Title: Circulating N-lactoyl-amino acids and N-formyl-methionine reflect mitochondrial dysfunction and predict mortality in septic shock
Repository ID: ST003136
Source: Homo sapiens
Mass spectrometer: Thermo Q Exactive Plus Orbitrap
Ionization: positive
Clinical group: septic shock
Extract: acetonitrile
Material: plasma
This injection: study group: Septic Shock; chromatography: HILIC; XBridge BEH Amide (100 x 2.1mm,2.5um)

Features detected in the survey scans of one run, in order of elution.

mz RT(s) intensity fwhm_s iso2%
540.366 145 7.7e4 29 -
230.140 145 7.7e4 47 -
147.076 145 7.3e4 9 -
654.179 145 6.8e4 9 -
168.113 145 6.1e4 8 -
142.086 146 1.3e5 11 -
293.186 146 1.2e5 14 -
104.992 146 1.0e5 11 -
137.046 146 9.9e4 12 -
506.241 146 8.8e4 12 -
133.065 146 7.5e4 27 -
277.118 146 6.8e4 25 -
145.097 147 6.2e5 8 -
175.112 147 1.7e5 27 -
109.032 147 1.4e5 6 -
128.071 147 1.3e5 13 -
167.056 147 1.1e5 11 -
384.133 149 1.2e6 29 -
293.036 149 8.1e5 14 35
129.102 149 1.3e5 10 -
85.028 149 1.2e5 6 -
400.107 150 4.5e5 29 -
80.049 150 4.3e5 41 -
500.275 150 2.0e5 13 -
388.305 150 1.6e5 27 -
332.222 150 1.0e5 13 -
314.252 150 8.6e4 10 -
218.007 150 8.0e4 20 -
96.044 151 4.8e5 12 -
476.276 151 1.6e5 22 -
81.033 151 1.5e5 7 -
167.079 152 6.5e5 8 -
384.274 152 3.0e5 33 -
86.096 152 2.2e5 39 -
213.079 152 2.0e5 13 -
527.239 152 1.3e5 18 -
382.258 152 8.1e4 35 -
215.076 152 6.5e4 11 -
302.233 153 5.6e5 23 -
336.217 153 4.3e5 21 -
386.290 153 3.9e5 33 -
155.154 153 6.2e4 16 -
102.066 155 8.7e5 12 -
150.058 155 8.2e5 5 -
511.202 155 2.4e5 10 -
111.020 155 1.1e5 10 -
257.100 155 8.3e4 16 -
305.157 156 2.0e5 12 -
122.069 156 9.5e4 10 -
569.076 156 7.2e4 11 -
172.040 158 1.4e6 11 5
86.060 158 1.2e6 20 -
85.028 158 1.7e5 8 -
330.227 158 1.2e5 24 -
407.110 158 1.2e5 17 -
188.014 158 9.8e4 10 -
113.071 158 7.5e4 16 -
208.111 158 7.5e4 10 -
160.043 158 6.8e4 26 -
150.058 159 1.2e6 8 -
358.259 159 1.0e6 24 -
356.243 159 5.3e5 36 -
313.220 159 4.7e5 24 -
490.139 159 4.6e5 26 -
507.166 159 4.6e5 30 -
300.217 159 4.5e5 22 -
199.083 159 2.8e5 13 -
211.119 159 2.7e5 12 -
391.136 159 2.4e5 17 -
567.079 159 2.1e5 11 -
507.047 159 1.8e5 30 -
493.168 159 1.4e5 29 -
221.065 159 1.3e5 13 -
180.088 159 1.3e5 12 -
314.141 159 1.1e5 22 -
528.095 159 1.1e5 28 -
105.070 159 9.4e4 12 -
431.202 159 9.2e4 13 -
763.314 159 9.2e4 19 -
90.037 159 8.3e4 13 -
545.003 159 8.0e4 24 -
195.116 159 7.8e4 12 -
337.220 159 7.8e4 23 -
326.196 159 7.8e4 23 -
171.088 159 7.2e4 13 -
561.118 159 6.1e4 33 -
116.071 160 5.7e5 13 -
81.033 160 3.0e5 31 -
139.050 160 1.1e5 11 -
132.048 160 7.8e4 12 -
882.284 160 7.7e4 24 -
187.083 162 6.1e4 12 -
409.126 164 1.4e6 42 6
167.093 164 9.1e5 13 -
524.074 164 5.7e5 30 36
529.029 164 3.6e5 29 -
267.078 164 2.0e5 11 -
560.114 164 1.9e5 31 -
245.096 164 1.8e5 12 -
209.065 164 1.7e5 11 -
785.297 164 1.2e5 33 -
318.170 164 1.1e5 12 -
512.335 165 7.6e5 35 5
142.061 165 4.4e5 12 -
240.159 165 3.5e5 14 -
199.108 165 3.3e5 13 -
235.119 165 2.9e5 12 -
534.316 165 1.9e5 28 -
331.015 165 1.7e5 31 36
509.044 165 6.4e4 31 -
342.098 165 6.3e4 14 -
290.230 165 6.0e4 20 -
85.028 166 1.9e5 17 -
309.121 166 1.3e5 27 -
320.116 166 1.1e5 16 -
129.102 166 9.6e4 12 -
204.134 166 7.0e4 11 -
293.147 168 8.1e5 27 -
271.165 168 7.6e5 28 -
146.081 168 4.2e5 11 -
248.168 168 1.1e5 19 -
194.130 168 1.0e5 27 -
530.032 168 7.5e4 30 -
101.107 168 6.3e4 12 -
431.108 169 1.8e5 39 -
531.025 169 1.4e5 30 -
212.103 169 1.3e5 12 -
807.278 169 1.0e5 34 -
167.074 170 1.6e5 11 -
234.085 170 1.0e5 11 -
310.186 170 9.5e4 23 -
198.062 171 2.4e5 12 -
291.222 171 1.5e5 19 -
291.219 171 1.3e5 19 -
132.987 171 9.0e4 17 -
251.075 171 8.4e4 6 -
476.194 173 2.3e5 11 -
153.006 173 1.8e5 8 -
512.121 174 3.0e5 29 -
160.108 174 2.8e5 8 -
334.165 174 2.3e5 15 -
360.274 174 2.3e5 29 -
140.082 174 2.2e5 23 -
304.056 174 2.0e5 18 -
173.103 174 1.5e5 10 -
223.097 174 1.1e5 24 -
336.120 174 9.0e4 6 -
279.159 174 7.9e4 25 -
132.077 174 7.3e4 10 -
472.217 174 6.8e4 15 -
105.066 174 6.1e4 10 -
450.321 174 5.9e4 34 -
190.050 175 9.3e5 23 -
202.086 175 2.5e5 25 -
180.066 175 2.3e5 22 -
143.082 175 1.5e5 18 -
245.186 175 1.3e5 18 -
477.173 175 1.1e5 17 -
245.092 175 7.9e4 19 -
305.110 175 7.6e4 21 -
386.124 175 7.1e4 31 -
139.988 175 6.8e4 24 -
174.055 175 6.5e4 16 -
105.034 176 1.9e5 21 -
194.085 176 7.3e4 12 -
361.078 176 7.0e4 16 -
281.147 177 8.8e4 13 -
151.075 177 8.6e4 18 -
259.165 177 7.7e4 17 -
409.147 179 1.1e6 15 3
86.060 179 5.0e5 11 -
137.071 179 4.2e5 28 -
387.165 179 2.7e5 22 -
166.072 179 2.6e5 11 -
120.044 179 2.1e5 17 -
195.076 179 1.9e5 18 -
425.121 179 1.5e5 15 -
426.210 179 1.4e5 13 -
197.084 179 1.2e5 10 -
191.053 179 1.1e5 22 -
329.218 179 1.0e5 16 -
165.091 179 9.6e4 18 -
344.156 179 7.7e4 11 -
215.070 179 6.9e4 9 -
194.126 179 6.4e4 18 -
484.290 179 6.2e4 13 -
286.103 180 1.4e6 11 -
324.059 180 6.3e5 12 9
112.051 180 5.5e5 11 -
185.092 180 3.9e5 10 -
479.229 180 3.9e5 30 -
359.125 180 1.7e5 31 -
141.139 180 1.4e5 11 -
583.757 180 9.8e4 9 -
354.227 180 6.4e4 33 -
370.158 180 6.0e4 17 -
341.157 181 6.0e5 9 -
321.059 181 6.0e5 11 6
122.081 181 5.5e5 31 -
218.081 181 2.1e5 25 -
